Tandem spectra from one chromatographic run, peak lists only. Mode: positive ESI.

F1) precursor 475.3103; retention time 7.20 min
475.3098 100
473.3494 36
472.3023 6
472.8019 3
133.0861 2
89.0635 1
411.1263 1
395.1351 1
144.0783 1
473.2540 1
449.1729 1
289.1668 1
413.1439 1
450.2869 1
473.7073 1

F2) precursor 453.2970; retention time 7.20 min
453.2962 100
450.2890 6
450.7913 4
133.0873 1
233.0741 1
451.3015 1
177.1161 1
353.2002 1
189.0466 1
163.0306 1
428.7950 1
429.2739 1

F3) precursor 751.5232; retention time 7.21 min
751.5222 100
749.5068 1

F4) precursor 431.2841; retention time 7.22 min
431.2827 100
429.3219 55
428.7788 9
428.2782 8
89.0601 5
133.0880 4
321.1313 2
406.2680 2
233.0743 2
177.1142 2
102.0679 1
384.2432 1
145.0194 1

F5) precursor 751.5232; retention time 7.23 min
751.5229 100
749.5118 1

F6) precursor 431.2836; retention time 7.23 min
431.2826 100
429.3235 16
428.2748 11
428.7743 9
89.0612 4
429.2733 3
133.0869 3
233.0679 3
177.1148 2
411.3621 2
87.0463 2
145.0197 1
135.1129 1

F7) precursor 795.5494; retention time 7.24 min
795.5491 100

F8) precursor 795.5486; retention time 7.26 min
795.5485 100

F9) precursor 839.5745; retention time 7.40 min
839.5751 100
837.5669 1

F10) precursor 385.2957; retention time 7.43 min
385.2957 100
233.0734 9
277.0961 7
251.0824 6
365.1487 6
362.2302 6
324.3272 5
296.1912 5
321.1274 5
89.0642 4
205.1004 4
161.0646 4

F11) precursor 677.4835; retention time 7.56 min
677.4842 100
184.0747 3
337.1039 1
619.4442 1
675.4196 1
620.4478 1
675.4543 1

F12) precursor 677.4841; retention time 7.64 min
677.4841 100
184.0761 14
365.1386 2
675.4658 1
674.6876 1
185.0738 1
675.4194 1

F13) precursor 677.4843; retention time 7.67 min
677.4838 100
184.0765 6
509.2500 1
365.1302 1
675.4639 1
451.2813 1
337.1095 1
185.0791 1
86.0983 1

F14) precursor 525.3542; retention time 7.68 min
525.3541 100
133.0861 4
339.2919 2
177.1129 2
522.3007 1
340.2914 1
89.0611 1
509.4054 1

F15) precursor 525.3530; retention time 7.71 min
525.3525 100
522.3449 3
339.2903 2
133.0871 2
522.6038 2

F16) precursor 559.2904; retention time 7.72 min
559.2915 100
439.3448 5
479.3273 3
133.0864 2
557.3870 1
142.9414 1
440.3476 1
557.3396 1
557.2134 1

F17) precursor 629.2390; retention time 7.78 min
629.2396 100
261.1115 26
409.1297 23
546.4091 15
507.2014 13
262.1179 6
545.4064 5
626.3412 5
287.0947 5
626.6681 4
626.8925 3
626.3921 3
627.0065 3
508.2031 3
410.1277 3
627.4506 3
626.0325 2

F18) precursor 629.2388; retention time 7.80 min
629.2420 100
261.1113 43
546.4109 37
409.1324 35
507.2052 23
410.1342 16
508.2038 14
626.3470 12
545.4075 11
626.0032 10
592.3812 8
547.4081 7
592.8889 7

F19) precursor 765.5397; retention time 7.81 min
765.5356 100
648.3638 4

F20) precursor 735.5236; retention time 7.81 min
735.5242 100
531.2539 4
337.1068 3
732.5433 3
733.4513 3

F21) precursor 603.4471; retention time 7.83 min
603.4454 100
601.3684 3
532.2696 2

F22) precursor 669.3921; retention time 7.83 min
589.4325 100
590.4348 21
667.4406 17
531.2640 9
177.1170 5
221.1347 5

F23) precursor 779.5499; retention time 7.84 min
779.5474 100
777.5204 6
659.4740 5

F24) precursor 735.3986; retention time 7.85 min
735.3978 100
733.4598 1
615.4434 1
89.0611 1
177.1127 1

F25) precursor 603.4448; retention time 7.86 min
603.4441 100
601.3423 3
365.1429 3
600.3357 2

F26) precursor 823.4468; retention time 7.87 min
823.4510 100
821.5652 2
531.2665 2
821.4801 1
820.5363 1
337.1054 1
723.5094 1

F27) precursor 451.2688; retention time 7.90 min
451.2682 100
395.2037 13
449.2808 5
396.2199 5
85.1022 4

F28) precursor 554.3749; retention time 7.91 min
554.3735 100
551.6399 2
551.3643 2
552.3675 1

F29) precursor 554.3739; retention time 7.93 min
554.3752 100
551.3635 1
551.6383 1
551.8586 1

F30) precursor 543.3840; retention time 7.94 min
117.0912 100
175.1360 84
331.2064 58
505.3392 55
371.2371 50
390.2611 48
447.2983 43

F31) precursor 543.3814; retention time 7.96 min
117.0933 100
389.2639 97
371.2456 95
175.1357 90
505.3455 88
447.2912 78
487.3366 65
331.2144 65
255.1626 59
541.3815 57

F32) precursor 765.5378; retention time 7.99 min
765.5372 100
763.4437 2
763.5137 2
748.3784 1
729.3929 1
762.4737 1
337.1031 1

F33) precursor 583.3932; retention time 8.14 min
583.3948 100
558.0251 2

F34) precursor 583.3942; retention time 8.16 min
583.3942 100
475.9880 1

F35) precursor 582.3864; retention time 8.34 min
582.3854 100
262.9962 8
180.9882 4

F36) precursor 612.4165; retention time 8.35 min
612.4147 100
609.3419 14
610.3476 8
317.1772 2
467.3389 2
135.0079 2

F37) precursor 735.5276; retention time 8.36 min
735.5247 100
337.0951 4

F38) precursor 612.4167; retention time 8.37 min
612.4148 100
609.3411 12
610.3501 5
283.2629 3
609.4044 2
609.8501 1

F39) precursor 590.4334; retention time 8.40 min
587.4134 100
588.4138 39
117.0925 12
397.2166 7
137.1082 6
175.1343 5

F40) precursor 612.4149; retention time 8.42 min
612.4152 100
609.3455 4
269.1367 1
610.3401 1
609.4042 1
179.0702 1
337.1023 1

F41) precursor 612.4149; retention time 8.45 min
612.4152 100
609.3433 5
610.3524 2
317.1745 1
610.4423 1
283.2679 1

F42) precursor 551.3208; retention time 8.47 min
551.3212 100
449.2550 12
477.2495 9
451.2685 9
549.3005 4
495.2574 4
478.2460 3
450.2597 3

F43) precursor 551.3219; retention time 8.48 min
551.3206 100
449.2502 11
477.2473 11
451.2715 9
495.2568 8
421.1892 3
450.2517 3

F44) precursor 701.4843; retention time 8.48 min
701.4830 100
699.4622 1

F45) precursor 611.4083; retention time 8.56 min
611.4082 100
609.3401 28
327.2270 5
609.8475 3
80.9488 3

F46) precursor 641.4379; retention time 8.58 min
641.4351 100
325.2003 1
639.9152 1

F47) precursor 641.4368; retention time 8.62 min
641.4362 100
283.2637 1
337.1061 1
639.3950 1
499.2629 1

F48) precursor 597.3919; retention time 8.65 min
597.3906 100
574.3836 11

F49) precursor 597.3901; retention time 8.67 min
597.3890 100
574.8907 7
574.3914 6
312.3250 5

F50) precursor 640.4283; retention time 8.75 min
640.4272 100
121.0169 2
283.2640 2

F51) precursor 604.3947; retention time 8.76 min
604.3981 100
602.4613 6

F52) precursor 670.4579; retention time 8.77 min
670.4545 100
667.3853 6
667.8898 4
667.5063 4
668.8930 3
667.4486 3
311.2976 3

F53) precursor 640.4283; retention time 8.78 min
640.4271 100
283.2717 3
637.3828 3
590.3840 3
638.4198 3
337.1057 3
137.0104 2
311.2923 2

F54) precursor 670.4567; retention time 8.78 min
670.4550 100
667.8828 3
667.5062 2
640.4305 2
668.3948 2

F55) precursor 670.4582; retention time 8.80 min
670.4574 100
668.5188 1
667.5021 1
667.4201 1

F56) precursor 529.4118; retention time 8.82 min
529.4103 100
527.3533 5

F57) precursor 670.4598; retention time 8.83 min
670.4604 100
669.4302 1
670.6364 1

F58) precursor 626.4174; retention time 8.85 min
623.0358 100
626.4141 30
624.0392 23
541.0114 10
559.0214 4
478.9932 3
542.0148 3
540.0093 3
603.9056 3
622.0307 2
477.9917 2
393.9786 2
476.9940 2
394.9778 2
331.9567 2
475.9933 2
456.9879 2
186.9661 2
414.9832 1
125.9920 1
351.9552 1
332.9629 1

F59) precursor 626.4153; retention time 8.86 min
623.0351 100
626.4160 24
624.0397 22
541.0110 9
479.0007 3
559.0236 3
622.0330 3
289.9515 2
413.9867 2
477.0029 2
394.9765 2
542.0120 2
603.9219 2
393.9784 1
269.9398 1
332.9624 1
603.4227 1
540.0070 1
333.9521 1
477.9928 1
475.9938 1
479.9984 1

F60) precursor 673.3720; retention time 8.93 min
670.4554 100
670.9590 73
669.9507 37
671.4610 36
669.4485 2
671.1393 1
673.3799 1
670.8332 1

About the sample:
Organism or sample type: Homo sapiens
Acquired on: maXis
Preparation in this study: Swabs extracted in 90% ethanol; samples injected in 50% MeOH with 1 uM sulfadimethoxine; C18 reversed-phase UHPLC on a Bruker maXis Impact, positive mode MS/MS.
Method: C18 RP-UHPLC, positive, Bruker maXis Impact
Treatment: after probiotic supplement
Material: vaginal swab
Clinical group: pregnant
Title: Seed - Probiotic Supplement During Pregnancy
